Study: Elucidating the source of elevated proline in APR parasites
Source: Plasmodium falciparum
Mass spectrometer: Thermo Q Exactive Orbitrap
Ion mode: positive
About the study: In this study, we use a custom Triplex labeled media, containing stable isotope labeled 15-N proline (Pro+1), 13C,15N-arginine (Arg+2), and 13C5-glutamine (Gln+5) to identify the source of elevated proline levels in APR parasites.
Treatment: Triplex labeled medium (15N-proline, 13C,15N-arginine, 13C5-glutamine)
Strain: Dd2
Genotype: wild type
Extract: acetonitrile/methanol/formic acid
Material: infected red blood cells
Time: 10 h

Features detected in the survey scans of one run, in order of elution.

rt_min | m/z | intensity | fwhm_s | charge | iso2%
3.54 | 318.887 | 2.0e5 | 2 | - | -
3.54 | 173.957 | 1.9e5 | 2 | - | -
3.54 | 186.981 | 7.5e5 | 23 | 1 | 16
3.54 | 143.959 | 4.4e5 | 21 | - | -
3.54 | 99.512 | 3.8e5 | 10 | - | -
3.54 | 161.970 | 2.8e5 | 19 | - | -
3.54 | 77.038 | 2.4e5 | 2 | - | -
3.54 | 109.023 | 2.1e5 | 3 | - | -
3.54 | 90.507 | 2.0e5 | 8 | - | -
3.55 | 123.092 | 3.3e5 | 1 | - | -
3.56 | 664.143 | 4.3e5 | 12 | - | -
3.56 | 118.065 | 1.1e6 | 5 | - | -
3.56 | 77.038 | 2.5e5 | 5 | - | -
3.57 | 462.351 | 8.4e5 | 1 | 1 | 26
3.57 | 651.147 | 1.1e6 | 4 | - | -
3.57 | 339.290 | 3.0e5 | 5 | - | -
3.57 | 653.143 | 2.9e5 | 4 | - | -
3.57 | 313.274 | 2.2e5 | 5 | - | -
3.58 | 123.092 | 3.8e5 | 1 | - | -
3.59 | 118.066 | 1.0e6 | 2 | - | -
3.61 | 125.091 | 5.8e5 | 55 | - | -
3.61 | 123.092 | 3.4e5 | 2 | - | -
3.61 | 89.507 | 2.3e5 | 2 | - | -
3.61 | 228.196 | 6.1e5 | 71 | - | -
3.62 | 226.181 | 5.5e5 | 75 | 1 | -
3.63 | 699.167 | 5.0e5 | 8 | - | -
3.63 | 700.175 | 4.3e5 | 9 | 1 | -
3.64 | 89.507 | 2.4e5 | 2 | - | -
3.64 | 717.202 | 9.0e5 | 10 | 1 | 36
3.64 | 715.162 | 2.6e5 | 9 | - | -
3.65 | 462.351 | 5.8e5 | 1 | - | -
3.66 | 680.194 | 3.3e5 | 10 | - | -
3.67 | 124.059 | 7.1e5 | 15 | - | -
3.67 | 662.204 | 2.9e5 | 9 | 1 | -
3.68 | 118.065 | 1.1e6 | 8 | - | -
3.69 | 123.092 | 3.5e5 | 1 | - | -
3.70 | 170.082 | 6.2e5 | 15 | - | -
3.70 | 174.957 | 4.6e5 | 28 | - | -
3.70 | 185.129 | 3.1e5 | 16 | - | -
3.70 | 244.958 | 3.1e5 | 38 | - | -
